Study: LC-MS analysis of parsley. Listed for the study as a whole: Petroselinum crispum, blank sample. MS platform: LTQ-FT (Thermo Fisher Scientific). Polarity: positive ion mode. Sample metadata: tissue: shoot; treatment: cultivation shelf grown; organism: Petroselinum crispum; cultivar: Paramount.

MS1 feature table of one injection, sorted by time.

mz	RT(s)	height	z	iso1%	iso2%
979.3091	4071	2.5e4	1	12	-
217.0498	4074	1.2e5	-	-	-
967.9256	4074	2.2e4	-	-	-
1209.4033	4083	4.0e4	-	-	-
1210.6505	4086	9.5e4	-	-	-
1210.9016	4086	4.3e4	-	-	-
324.2075	4086	1.7e4	-	-	-
583.2566	4098	4.7e4	1	26	-
313.2380	4107	1.5e4	1	14	-
328.2851	4115	4.9e4	1	14	-
1011.2750	4136	1.9e4	2	102	-
1015.2676	4139	9.1e4	2	107	-
1015.0176	4139	4.6e4	-	-	-
1011.5257	4139	2.4e4	1	28	-
1334.9445	4139	1.9e4	3	341	-
1341.0548	4139	1.8e4	-	-	-
1341.3867	4139	1.7e4	1	29	31
1341.7216	4139	1.6e4	1	23	-
1001.5383	4142	1.2e5	-	-	-
1015.5177	4144	1.0e5	2	71	-
282.1855	4150	2.4e4	1	18	-
282.1856	4155	3.1e4	1	14	-
617.4213	4155	2.8e4	-	-	-
1005.5422	4170	2.1e4	-	-	-
634.3168	4173	7.1e4	1	28	3
245.0811	4190	1.8e4	-	-	-
245.0810	4201	5.9e4	1	10	-
228.1960	4201	3.6e4	1	9	-
648.3319	4218	3.4e4	1	22	-
287.0916	4220	3.0e4	1	13	-
1106.2969	4224	2.7e4	1	9	-
1091.8169	4227	7.2e4	-	-	-
1105.7960	4227	4.5e4	1	13	-
1105.5466	4227	3.5e4	2	103	-
1105.2975	4227	1.6e4	-	-	-
617.4206	4233	4.9e4	1	32	6
583.2555	4244	8.8e4	1	28	3
217.0497	4252	3.0e4	-	-	-
258.0397	4259	2.2e4	1	11	-
417.5591	4261	2.1e4	2	53	-
232.0367	4264	2.3e4	1	11	-
402.5538	4266	3.8e4	2	37	-
482.0753	4266	1.9e4	2	54	-
247.0569	4266	1.5e4	1	10	-
490.0615	4268	1.6e4	2	53	-
387.5484	4272	5.9e4	2	39	-
467.0701	4274	3.3e4	2	51	-
575.0908	4274	1.6e4	2	71	-
533.0158	4276	3.1e4	1	24	-
475.0562	4276	2.1e4	2	55	-
964.8182	4278	1.5e4	-	-	-
243.0527	4278	1.5e4	-	-	-
452.0648	4282	9.0e4	2	42	-
202.0260	4282	6.9e4	1	13	-
460.0509	4282	3.8e4	2	47	-
560.0854	4282	3.1e4	2	76	-
285.0356	4282	3.0e4	2	29	-
659.3622	4286	1.0e5	1	32	6
497.3102	4286	6.1e4	1	26	3
353.2684	4286	5.7e4	1	23	-
364.5571	4286	3.5e4	2	44	-
715.3287	4286	3.4e4	1	25	-
474.1710	4286	3.2e4	2	47	-
582.1917	4286	2.5e4	2	53	-
730.2840	4286	2.3e4	1	43	-
515.3207	4286	1.9e4	1	27	-
574.2060	4286	1.8e4	2	45	-
581.5428	4286	1.5e4	-	-	-
218.0529	4288	1.3e5	1	7	-
699.3548	4288	2.2e4	1	47	-
279.0936	4312	1.8e4	1	11	-
418.2232	4332	9.9e4	1	19	-
432.2389	4332	8.2e4	1	20	1
409.1631	4332	4.0e4	1	15	-
795.3379	4332	2.0e4	1	33	8
489.2285	4335	3.6e4	1	18	-
267.1232	4335	1.8e4	1	10	-
471.2504	4335	1.8e4	1	21	-
209.0812	4335	1.6e4	1	10	-
271.1884	4342	3.2e4	1	8	-
249.2063	4345	7.8e4	1	10	-
307.2273	4355	3.9e4	1	14	-
254.0893	4355	1.9e4	-	-	-
514.2508	4357	5.2e4	2	39	-
540.2028	4357	3.6e4	1	41	9
506.2649	4357	2.3e4	2	50	-
509.2723	4359	1.1e5	1	19	-
995.5558	4359	5.3e4	1	43	13
990.6014	4359	3.5e4	1	48	13
757.3926	4359	1.9e4	2	92	-
1027.4925	4359	1.7e4	1	36	14
955.5652	4359	1.5e4	1	42	-
1011.5300	4361	1.9e4	1	58	18
504.3045	4361	1.5e4	1	24	-
491.3004	4366	2.8e4	1	26	-
694.3996	4368	6.1e4	1	28	7
677.3734	4368	4.5e4	1	33	5
353.2685	4368	2.7e4	1	22	-
715.3288	4370	1.9e4	1	31	-
515.3211	4370	1.8e4	1	24	-
